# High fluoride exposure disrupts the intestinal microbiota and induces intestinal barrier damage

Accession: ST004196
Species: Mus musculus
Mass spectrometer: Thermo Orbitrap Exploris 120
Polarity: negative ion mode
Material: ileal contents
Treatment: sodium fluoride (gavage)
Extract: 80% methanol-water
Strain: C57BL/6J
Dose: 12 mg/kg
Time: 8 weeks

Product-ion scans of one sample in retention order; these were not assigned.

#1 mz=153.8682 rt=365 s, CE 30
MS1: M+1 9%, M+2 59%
153.8683:100

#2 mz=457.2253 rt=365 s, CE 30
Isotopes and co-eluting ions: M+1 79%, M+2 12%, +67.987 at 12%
100.9334:100 116.9284:3 154.9441:4 172.9541:8 422.0891:4

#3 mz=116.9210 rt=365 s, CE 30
99.9256:100

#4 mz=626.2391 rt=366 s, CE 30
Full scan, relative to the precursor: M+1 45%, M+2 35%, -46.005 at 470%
100.9333:100 116.9284:98 132.1564:12 144.9234:39 187.8787:11 251.9719:11 285.9776:18 311.2186:12 324.2925:12 336.2907:13 367.2599:19 534.2272:24 536.2421:48 552.2322:14 580.5294:32

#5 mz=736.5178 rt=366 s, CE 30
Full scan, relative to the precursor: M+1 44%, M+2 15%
687.5430:1 736.5150:100

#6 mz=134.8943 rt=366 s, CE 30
134.8678:2 134.8943:100 134.9217:1

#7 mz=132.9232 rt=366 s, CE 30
100.9334:22 115.9204:100 116.9203:3 132.9229:43

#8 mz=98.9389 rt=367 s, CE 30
97.9311:1 98.9069:1 98.9389:100

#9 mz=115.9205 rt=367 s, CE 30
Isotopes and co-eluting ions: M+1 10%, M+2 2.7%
99.9256:3 115.9204:100

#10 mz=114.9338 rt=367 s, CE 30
41.9984:1 97.9312:2 99.9256:7 114.9338:100

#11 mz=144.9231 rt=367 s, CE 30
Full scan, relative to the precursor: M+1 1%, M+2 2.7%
100.9334:100

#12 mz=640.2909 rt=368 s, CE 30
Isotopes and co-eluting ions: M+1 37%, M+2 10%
116.9282:100

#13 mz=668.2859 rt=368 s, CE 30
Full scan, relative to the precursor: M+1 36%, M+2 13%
100.9334:100 116.9280:4 144.9231:67

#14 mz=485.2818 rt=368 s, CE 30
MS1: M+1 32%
53.9177:1 53.9213:5 53.9261:3 100.9336:2 116.9282:2 423.3272:1 485.2833:100

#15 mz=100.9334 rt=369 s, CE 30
99.9257:1 100.9334:100

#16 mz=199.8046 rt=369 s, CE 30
162.8388:47 164.8358:42 199.8046:100

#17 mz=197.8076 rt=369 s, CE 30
160.8418:24 162.8388:61 197.8075:100

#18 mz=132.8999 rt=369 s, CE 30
100.9334:23 115.9204:100 116.9206:4 132.9001:32

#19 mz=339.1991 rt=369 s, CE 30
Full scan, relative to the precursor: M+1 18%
74.0245:3 146.9382:3 163.1116:2 199.8502:1 295.2648:2 339.1983:100

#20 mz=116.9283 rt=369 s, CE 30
99.9255:2 116.9283:100

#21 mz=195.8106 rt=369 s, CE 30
128.0100:3 160.8418:88 195.8105:100

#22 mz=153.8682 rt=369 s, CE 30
153.8682:100 153.9006:1

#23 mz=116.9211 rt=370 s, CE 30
99.9256:100

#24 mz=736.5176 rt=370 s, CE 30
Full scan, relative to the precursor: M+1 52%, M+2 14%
100.9333:1 144.9230:1 687.5430:1 736.5150:100

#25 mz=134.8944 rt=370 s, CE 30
134.8661:2 134.8943:100 134.9215:1

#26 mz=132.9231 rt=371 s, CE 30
100.9333:21 115.9204:100 132.9229:44

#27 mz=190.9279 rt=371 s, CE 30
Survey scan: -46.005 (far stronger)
47.6590:4 57.2066:4 102.9485:100 146.9383:36

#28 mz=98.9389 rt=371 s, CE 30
97.9311:1 98.9066:1 98.9389:100 99.0087:1

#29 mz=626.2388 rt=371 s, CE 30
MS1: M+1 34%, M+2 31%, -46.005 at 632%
100.9334:100 102.9566:10 116.9285:18 123.9399:6 144.9230:33 191.2237:6 283.2651:7 324.2882:15 328.8951:6 336.2887:12 415.4137:7 416.2784:8 534.2292:14 536.2403:14 552.2390:15 580.5295:24

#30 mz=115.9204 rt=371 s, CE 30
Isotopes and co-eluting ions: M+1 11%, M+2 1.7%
99.9256:3 115.9204:100

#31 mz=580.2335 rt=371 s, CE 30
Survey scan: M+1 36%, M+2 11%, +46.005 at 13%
78.9589:52 141.9600:20 142.9605:14 143.9590:8 152.9956:100 153.9987:13 205.9314:11 222.9335:9 283.2638:23 284.2668:19 504.1886:14 505.1889:23 521.1893:13 522.1920:26 522.3959:12 545.2188:10 546.2158:34 564.2263:9

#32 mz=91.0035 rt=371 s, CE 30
44.9981:100

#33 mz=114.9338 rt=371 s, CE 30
41.9984:1 71.0137:1 97.9314:2 99.9256:6 114.9338:100

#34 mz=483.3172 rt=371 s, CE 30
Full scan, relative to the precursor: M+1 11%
100.9336:15 152.9956:3 196.0386:10 197.0416:6 198.0416:11 255.2333:20 283.2636:38 284.2671:100 285.2701:76 286.2727:73 483.3195:39

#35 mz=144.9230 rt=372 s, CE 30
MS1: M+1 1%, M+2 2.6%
100.9333:100

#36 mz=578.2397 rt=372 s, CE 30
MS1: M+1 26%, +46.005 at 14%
78.9588:24 98.9394:19 139.9653:47 152.9956:100 161.9031:13 176.8895:12 194.8997:13 203.9370:20 220.9401:18 233.9227:14 283.2633:48 437.2666:15 478.2892:15 501.1904:34 518.1965:31 542.2162:47 560.2253:19 578.2337:34

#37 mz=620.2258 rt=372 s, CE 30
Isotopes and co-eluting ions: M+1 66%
116.9282:100 289.9297:3 529.2261:3

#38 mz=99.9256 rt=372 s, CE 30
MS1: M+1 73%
61.9263:1 83.9313:2 99.9256:100

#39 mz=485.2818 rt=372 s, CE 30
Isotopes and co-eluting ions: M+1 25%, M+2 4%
53.9175:1 53.9211:4 100.9334:4 116.9283:3 485.2803:100

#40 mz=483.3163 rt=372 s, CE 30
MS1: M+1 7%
100.9335:13 152.9959:4 196.0382:9 197.0408:6 198.0413:10 255.2327:17 283.2634:34 284.2670:100 284.3076:3 285.2700:71 286.2727:68 483.3175:37

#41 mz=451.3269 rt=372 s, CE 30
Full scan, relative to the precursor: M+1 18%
78.9587:23 91.0400:39 255.2327:41 278.1328:17 405.2612:100 440.8609:18

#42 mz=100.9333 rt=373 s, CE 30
99.9257:1 100.9333:100

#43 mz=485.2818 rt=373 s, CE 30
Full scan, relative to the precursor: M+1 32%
54.0328:17 69.0017:5 100.9335:20 116.9287:18 222.1504:5 281.7780:5 450.2798:7 485.2799:100

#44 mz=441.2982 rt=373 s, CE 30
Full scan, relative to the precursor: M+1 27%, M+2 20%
80.9649:11 84.9385:14 85.9388:12 87.0451:16 100.9335:84 102.9317:13 116.9282:100 117.9286:66 118.9254:52 138.0318:13 180.0665:14 305.2476:16 352.3287:15 370.3399:24 379.2554:19 397.2625:53 399.3484:17 423.2461:27

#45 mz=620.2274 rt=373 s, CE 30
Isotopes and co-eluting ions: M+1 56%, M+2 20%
116.9283:100 283.2629:3

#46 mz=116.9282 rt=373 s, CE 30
99.9256:1 116.9283:100

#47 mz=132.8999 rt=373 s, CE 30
100.9334:23 115.9204:100 132.9000:56

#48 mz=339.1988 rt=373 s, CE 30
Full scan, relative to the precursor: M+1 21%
257.8054:1 271.2263:2 339.1983:100

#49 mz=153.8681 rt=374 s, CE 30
153.8351:1 153.8682:100 153.9011:1

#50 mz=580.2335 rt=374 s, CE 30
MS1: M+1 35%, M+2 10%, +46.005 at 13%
78.9589:52 141.9600:23 142.9606:14 152.9956:100 153.9984:12 178.8841:11 205.9307:10 283.2636:27 284.2662:22 504.1904:14 505.1880:23 521.1901:13 522.1942:22 522.3897:11 536.2269:11 545.2134:12 546.2148:36 564.2302:12

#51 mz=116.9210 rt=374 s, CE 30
99.9255:100

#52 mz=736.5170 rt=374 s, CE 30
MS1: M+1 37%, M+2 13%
100.9333:1 687.5455:1 736.5150:100

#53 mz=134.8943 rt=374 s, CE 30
134.8676:2 134.8943:100 134.9154:1 134.9213:1

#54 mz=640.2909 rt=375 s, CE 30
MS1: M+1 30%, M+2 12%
116.9282:100

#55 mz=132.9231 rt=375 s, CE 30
100.9334:23 115.9204:100 116.9203:3 132.9230:39

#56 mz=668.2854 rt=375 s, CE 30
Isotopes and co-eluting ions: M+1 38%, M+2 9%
100.9333:100 144.9231:59

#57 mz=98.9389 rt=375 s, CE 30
97.9312:1 98.9068:1 98.9389:100 99.0089:1

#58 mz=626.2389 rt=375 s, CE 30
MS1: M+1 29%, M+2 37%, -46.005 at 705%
100.9333:78 102.9566:100 116.9288:11 144.9232:28 267.2321:20 281.2474:24 324.2885:38 336.2902:24 544.5059:12 579.0585:10 580.5289:71

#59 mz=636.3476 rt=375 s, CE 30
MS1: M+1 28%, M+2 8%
112.9854:100

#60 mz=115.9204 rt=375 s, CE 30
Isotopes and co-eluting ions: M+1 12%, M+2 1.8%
99.9256:3 115.9204:100

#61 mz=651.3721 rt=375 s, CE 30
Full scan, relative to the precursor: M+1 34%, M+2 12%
128.0099:100

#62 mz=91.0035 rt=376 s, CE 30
44.9981:100

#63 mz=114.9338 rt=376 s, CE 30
41.9984:1 71.0138:1 97.9313:1 99.9256:7 114.9338:100

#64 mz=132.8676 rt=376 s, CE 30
100.9334:22 115.9204:100 132.8677:22

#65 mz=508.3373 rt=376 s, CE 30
224.0688:11 283.2632:100 284.2672:3 508.3413:8

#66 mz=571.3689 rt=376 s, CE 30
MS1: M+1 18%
224.0688:9 225.0723:6 226.0741:6 283.2636:48 284.2670:100 285.2699:71 286.2727:38 509.3431:11 510.3461:23 511.3486:57

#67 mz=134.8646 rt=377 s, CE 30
134.8658:3 134.8943:100 134.9216:1

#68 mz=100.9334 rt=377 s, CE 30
99.9257:1 100.9333:100

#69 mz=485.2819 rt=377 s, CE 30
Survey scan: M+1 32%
53.9175:1 53.9211:4 100.9334:3 116.9282:3 485.2802:100

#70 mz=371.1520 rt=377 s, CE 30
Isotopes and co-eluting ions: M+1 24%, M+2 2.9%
100.9334:32 116.9283:100 140.9284:7 158.9386:12 309.1521:40 327.1606:4 353.1429:5 371.1518:30

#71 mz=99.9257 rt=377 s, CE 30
61.8916:1 83.9313:2 88.8824:1 99.9256:100

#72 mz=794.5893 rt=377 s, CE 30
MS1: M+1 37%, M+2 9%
271.2271:100 272.2310:3 283.2636:20 508.3392:11

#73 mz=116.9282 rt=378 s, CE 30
73.0293:1 99.9257:2 116.9283:100

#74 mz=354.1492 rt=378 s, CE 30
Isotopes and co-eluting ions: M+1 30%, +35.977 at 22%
74.0324:1 83.9307:4 95.0267:1 99.9255:12 124.0073:2 308.1454:2 310.1597:12 311.7530:1 322.9172:1 328.1703:8 354.1487:100
